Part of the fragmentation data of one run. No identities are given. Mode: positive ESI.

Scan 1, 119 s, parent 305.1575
# mass/charge | Abundance
260.9230 | 5
263.9099 | 11
269.9235 | 6
305.1570 | 100

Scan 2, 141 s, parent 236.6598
# mass/charge | Abundance
102.0908 | 5
124.1174 | 4
168.9755 | 9
174.9839 | 5
184.9711 | 4
193.9514 | 6
198.9315 | 12
200.9484 | 4
216.9400 | 13
217.9402 | 6
234.9514 | 100

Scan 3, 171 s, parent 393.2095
# mass/charge | Abundance
86.0957 | 2
110.0714 | 4
120.0801 | 2
320.8982 | 3
329.8925 | 4
368.8765 | 3
393.2095 | 100

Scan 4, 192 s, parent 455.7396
# mass/charge | Abundance
70.0678 | 7
84.0469 | 9
84.0833 | 9
101.0736 | 10
110.0747 | 100
120.0842 | 50
129.1057 | 14
130.0900 | 14
136.0801 | 90
137.0834 | 8
138.0713 | 7
147.1183 | 14
162.1084 | 9
166.0662 | 21
174.0961 | 7
192.1081 | 11
195.0953 | 8
207.1302 | 19
212.1266 | 6
225.1056 | 10
235.1260 | 32
237.1306 | 38
246.1870 | 6
257.1493 | 11
282.1295 | 6
283.1530 | 10
285.1447 | 8
400.1726 | 9

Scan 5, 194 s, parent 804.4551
# mass/charge | Abundance
72.0849 | 18
84.0853 | 11
86.1009 | 42
102.0595 | 6
110.0767 | 11
129.1091 | 59
145.0682 | 8
159.1005 | 18
175.1272 | 25
185.1744 | 100
186.1330 | 13
186.1758 | 15
195.0982 | 6
202.0930 | 7
213.1700 | 45
226.1298 | 7
244.1411 | 10
274.1185 | 10
300.2056 | 6
304.1788 | 6
389.1510 | 8
488.3087 | 12
617.3516 | 9
718.3416 | 7
745.4211 | 19
746.4193 | 7
751.4149 | 7
804.4556 | 87

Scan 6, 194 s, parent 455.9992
# mass/charge | Abundance
74.0641 | 9
84.0474 | 14
84.0858 | 14
91.0589 | 8
110.0762 | 86
111.0791 | 8
119.0574 | 12
120.0871 | 67
129.1098 | 16
130.0935 | 20
136.0824 | 100
137.0851 | 10
147.1198 | 15
166.0710 | 13
174.1000 | 15
192.1114 | 13
195.1015 | 8
207.1337 | 22
235.1312 | 29
236.1351 | 11
237.1337 | 28
238.1416 | 12
257.1541 | 12
285.1462 | 17
353.1717 | 9
370.9067 | 8
382.1729 | 9
400.1867 | 11

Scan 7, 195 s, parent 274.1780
# mass/charge | Abundance
110.0764 | 8
120.0872 | 10
123.1235 | 5
198.9398 | 8
216.9518 | 17
234.9637 | 100
235.9643 | 6
252.9744 | 28

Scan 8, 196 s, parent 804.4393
# mass/charge | Abundance
72.0833 | 17
84.0830 | 19
86.1003 | 38
102.0590 | 13
110.0759 | 12
129.1067 | 67
130.1080 | 9
155.1227 | 7
159.0981 | 19
175.1225 | 16
185.1708 | 100
186.1290 | 9
186.1751 | 9
201.1308 | 12
213.1675 | 44
226.1279 | 10
244.1380 | 14
300.2014 | 9
389.1423 | 15
488.2997 | 14
517.2487 | 8
604.2722 | 8
688.3881 | 11
709.3518 | 8
745.4089 | 23
751.3990 | 7
779.4370 | 10
804.4427 | 70

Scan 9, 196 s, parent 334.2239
# mass/charge | Abundance
98.0647 | 17
123.1218 | 6
124.0792 | 49
136.0667 | 12
145.0521 | 6
148.0664 | 17
164.1123 | 100
165.1184 | 10
202.1134 | 7
204.1289 | 8
209.1309 | 6
249.1681 | 9
276.9185 | 6
290.9067 | 13
294.9312 | 39
299.9107 | 9
300.9120 | 7
308.9279 | 8
312.9388 | 30
313.2182 | 5
317.9441 | 6
330.9344 | 8

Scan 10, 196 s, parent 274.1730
# mass/charge | Abundance
103.0586 | 16
110.0737 | 28
120.0850 | 44
162.1074 | 6
198.9368 | 11
216.9470 | 12
234.9592 | 100
235.9603 | 9
252.9696 | 30

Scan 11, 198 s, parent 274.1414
# mass/charge | Abundance
103.0558 | 5
110.0726 | 17
120.0824 | 19
198.9341 | 8
216.9431 | 16
234.9548 | 100
252.9651 | 27
257.9701 | 4

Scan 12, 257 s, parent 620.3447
# mass/charge | Abundance
289.9427 | 6
331.9539 | 7
351.9591 | 7
393.9724 | 19
413.9777 | 13
415.9724 | 14
455.9893 | 16
457.9832 | 4
475.9945 | 21
477.9904 | 39
478.9889 | 4
540.0068 | 100
541.0085 | 10
558.0170 | 35

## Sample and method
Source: Mus musculus
Mass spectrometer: impact
Preparation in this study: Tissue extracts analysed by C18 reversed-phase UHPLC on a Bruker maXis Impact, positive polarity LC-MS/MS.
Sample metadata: method: C18 RP-UHPLC positive maXis Impact; material: vagina; treatment: GBS colonization
